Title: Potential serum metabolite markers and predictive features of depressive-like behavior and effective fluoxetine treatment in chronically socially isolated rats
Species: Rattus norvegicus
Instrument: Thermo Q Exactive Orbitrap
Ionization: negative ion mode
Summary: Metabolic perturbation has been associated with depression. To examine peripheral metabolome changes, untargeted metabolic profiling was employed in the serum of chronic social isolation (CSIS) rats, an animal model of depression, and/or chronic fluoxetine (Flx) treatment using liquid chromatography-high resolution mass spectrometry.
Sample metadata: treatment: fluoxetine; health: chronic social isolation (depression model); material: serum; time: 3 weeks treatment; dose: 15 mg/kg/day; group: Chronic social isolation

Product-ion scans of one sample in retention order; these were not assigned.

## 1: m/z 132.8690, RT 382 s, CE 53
strong (>30%): 71.014 72.993 115.005
medium (5-30%): 69.057 132.869

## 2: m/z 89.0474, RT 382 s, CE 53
strong (>30%): 71.014 87.009

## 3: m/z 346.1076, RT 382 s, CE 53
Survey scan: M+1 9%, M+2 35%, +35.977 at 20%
strong (>30%): 52.050 93.858 99.093 268.008 341.976 346.108

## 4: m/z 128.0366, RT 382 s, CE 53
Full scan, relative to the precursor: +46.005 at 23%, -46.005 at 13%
strong (>30%): 53.294 54.847 55.759 61.400 62.097 79.831 95.349 105.940 118.808 123.015 128.036

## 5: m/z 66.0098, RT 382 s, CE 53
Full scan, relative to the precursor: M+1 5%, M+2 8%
strong (>30%): 66.010
weak (<5%): 50.564 55.659 56.354 56.851

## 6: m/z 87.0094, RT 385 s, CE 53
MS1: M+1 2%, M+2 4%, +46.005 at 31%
strong (>30%): 87.009
medium (5-30%): 59.014 73.850 81.605

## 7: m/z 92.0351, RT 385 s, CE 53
strong (>30%): 92.035
medium (5-30%): 79.582 85.807

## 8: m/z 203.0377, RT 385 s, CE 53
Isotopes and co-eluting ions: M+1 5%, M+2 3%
strong (>30%): 115.022 203.038
medium (5-30%): 91.972 91.977 164.157

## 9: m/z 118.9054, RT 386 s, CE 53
strong (>30%): 72.993 75.009
medium (5-30%): 56.975 91.975

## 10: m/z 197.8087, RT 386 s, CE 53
strong (>30%): 160.843 162.841 197.809
medium (5-30%): 151.139

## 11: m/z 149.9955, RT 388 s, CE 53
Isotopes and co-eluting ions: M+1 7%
strong (>30%): 59.014 60.017 74.922 106.006 112.949 149.996

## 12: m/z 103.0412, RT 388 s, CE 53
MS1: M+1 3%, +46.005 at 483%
strong (>30%): 57.034 59.014 103.041
medium (5-30%): 73.030

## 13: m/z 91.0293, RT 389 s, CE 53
strong (>30%): 91.029
medium (5-30%): 60.215 62.477 64.297

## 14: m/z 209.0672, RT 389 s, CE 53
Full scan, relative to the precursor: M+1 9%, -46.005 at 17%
strong (>30%): 80.966 91.973 91.979 164.874 189.965

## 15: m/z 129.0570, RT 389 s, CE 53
strong (>30%): 54.471 92.919

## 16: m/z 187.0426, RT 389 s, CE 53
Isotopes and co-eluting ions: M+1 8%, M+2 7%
strong (>30%): 115.022 187.043
medium (5-30%): 70.053 159.124

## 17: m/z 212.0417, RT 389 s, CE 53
strong (>30%): 55.542 66.112 71.272 75.593 78.852 84.164 91.974 108.410 145.758

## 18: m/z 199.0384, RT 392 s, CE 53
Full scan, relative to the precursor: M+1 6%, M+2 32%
strong (>30%): 51.797 104.527

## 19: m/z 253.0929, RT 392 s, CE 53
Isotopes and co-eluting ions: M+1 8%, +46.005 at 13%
strong (>30%): 91.976 144.989 193.774 201.778 202.969

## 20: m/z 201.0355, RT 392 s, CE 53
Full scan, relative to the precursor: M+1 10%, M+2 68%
strong (>30%): 72.679 79.736 82.183 87.260 102.788 103.811 111.162 189.841

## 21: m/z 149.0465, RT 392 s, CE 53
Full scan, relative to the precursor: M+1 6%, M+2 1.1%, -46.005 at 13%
strong (>30%): 59.014 60.017 98.134 106.006
medium (5-30%): 54.938

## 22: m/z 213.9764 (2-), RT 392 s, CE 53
strong (>30%): 79.958 91.975 117.036 134.020 173.999 268.038
medium (5-30%): 63.024 65.003 66.328 83.536 106.368 129.853 145.446 151.531 293.781 412.029

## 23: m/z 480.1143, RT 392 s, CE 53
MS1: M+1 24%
strong (>30%): 61.988 417.120
medium (5-30%): 70.045 73.951 76.067 121.032 145.064 161.932 241.939

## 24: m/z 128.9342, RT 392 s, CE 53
strong (>30%): 53.760 56.856 59.413 64.580 88.611 103.419

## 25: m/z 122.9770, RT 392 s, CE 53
strong (>30%): 79.958
medium (5-30%): 94.982 122.977
weak (<5%): 59.044

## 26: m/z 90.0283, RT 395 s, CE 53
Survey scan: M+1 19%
strong (>30%): 90.028
weak (<5%): 55.988 64.650

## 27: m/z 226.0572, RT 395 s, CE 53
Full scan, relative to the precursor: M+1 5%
strong (>30%): 53.975 91.974 132.157 188.056 217.815

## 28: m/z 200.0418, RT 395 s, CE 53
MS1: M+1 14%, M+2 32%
strong (>30%): 52.579 64.874 92.420 93.179 112.283 120.711 122.111 125.279 132.560 168.000

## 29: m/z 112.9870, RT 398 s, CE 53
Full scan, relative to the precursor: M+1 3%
strong (>30%): 68.996
medium (5-30%): 64.074 69.035 89.934

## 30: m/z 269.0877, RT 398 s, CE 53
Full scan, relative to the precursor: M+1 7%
strong (>30%): 50.519 57.376 59.870 63.048 73.371 86.124 105.021 203.860

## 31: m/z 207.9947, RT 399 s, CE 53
strong (>30%): 79.958 122.039 150.033
medium (5-30%): 77.924 91.020 91.976 133.073 168.017

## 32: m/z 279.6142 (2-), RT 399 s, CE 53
strong (>30%): 79.958 96.961
medium (5-30%): 52.050 54.893 61.676 63.773 69.058 91.973 126.871 129.686 134.188 159.431 209.548 279.614 395.282 462.268 491.587

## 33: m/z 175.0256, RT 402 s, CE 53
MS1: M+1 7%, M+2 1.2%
strong (>30%): 55.348 68.962 154.347

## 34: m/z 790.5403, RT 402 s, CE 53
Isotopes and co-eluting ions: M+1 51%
strong (>30%): 78.959 790.544
medium (5-30%): 361.141 375.977 415.028 426.504 473.221

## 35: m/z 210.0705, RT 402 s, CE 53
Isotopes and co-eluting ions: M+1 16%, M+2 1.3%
strong (>30%): 61.877 62.342 88.334 91.973 96.736 101.490 112.567 158.757
medium (5-30%): 50.411 58.940

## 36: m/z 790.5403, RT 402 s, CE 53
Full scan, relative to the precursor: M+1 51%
strong (>30%): 78.959
medium (5-30%): 91.975 200.919 310.891 334.120 347.112 658.301

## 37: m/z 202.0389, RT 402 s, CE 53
strong (>30%): 51.865 56.858 60.654 61.580 65.139 65.641 69.781 136.053

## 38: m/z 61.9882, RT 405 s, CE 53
strong (>30%): 61.988

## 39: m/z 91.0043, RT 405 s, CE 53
strong (>30%): 50.578 65.669

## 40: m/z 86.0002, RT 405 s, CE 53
strong (>30%): 86.000
medium (5-30%): 57.805 60.591 67.884

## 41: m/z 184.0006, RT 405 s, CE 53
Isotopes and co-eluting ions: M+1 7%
strong (>30%): 91.975 97.005 97.989 140.011

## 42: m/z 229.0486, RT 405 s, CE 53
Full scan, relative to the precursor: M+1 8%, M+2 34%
strong (>30%): 50.918 53.531 74.316 75.368 80.966 86.164 94.563 121.838 122.471 126.703

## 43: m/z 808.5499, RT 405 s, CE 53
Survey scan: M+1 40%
strong (>30%): 78.959 808.552
medium (5-30%): 62.940 113.918 217.900 282.931 363.175 501.429 584.591

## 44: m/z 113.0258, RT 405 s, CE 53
strong (>30%): 68.996
medium (5-30%): 69.035

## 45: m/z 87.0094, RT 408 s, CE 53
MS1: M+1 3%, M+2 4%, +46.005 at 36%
strong (>30%): 87.009
medium (5-30%): 59.014 63.080 67.962

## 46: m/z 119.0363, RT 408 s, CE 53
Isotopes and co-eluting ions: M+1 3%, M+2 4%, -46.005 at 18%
strong (>30%): 72.993 75.009 119.036
medium (5-30%): 66.076 77.920

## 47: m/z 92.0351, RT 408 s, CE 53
strong (>30%): 92.035
medium (5-30%): 51.403 54.705 62.233 63.275 73.925

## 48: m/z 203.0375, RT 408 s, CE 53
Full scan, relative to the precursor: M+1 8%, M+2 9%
strong (>30%): 115.022 203.038
medium (5-30%): 126.954 184.169

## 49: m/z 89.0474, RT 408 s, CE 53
strong (>30%): 71.014 87.009

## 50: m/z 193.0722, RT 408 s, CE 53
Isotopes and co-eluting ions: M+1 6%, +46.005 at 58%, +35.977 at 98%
strong (>30%): 60.037 62.502 63.053 76.773 89.503 127.466

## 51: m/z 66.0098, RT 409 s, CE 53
strong (>30%): 66.010
weak (<5%): 56.171
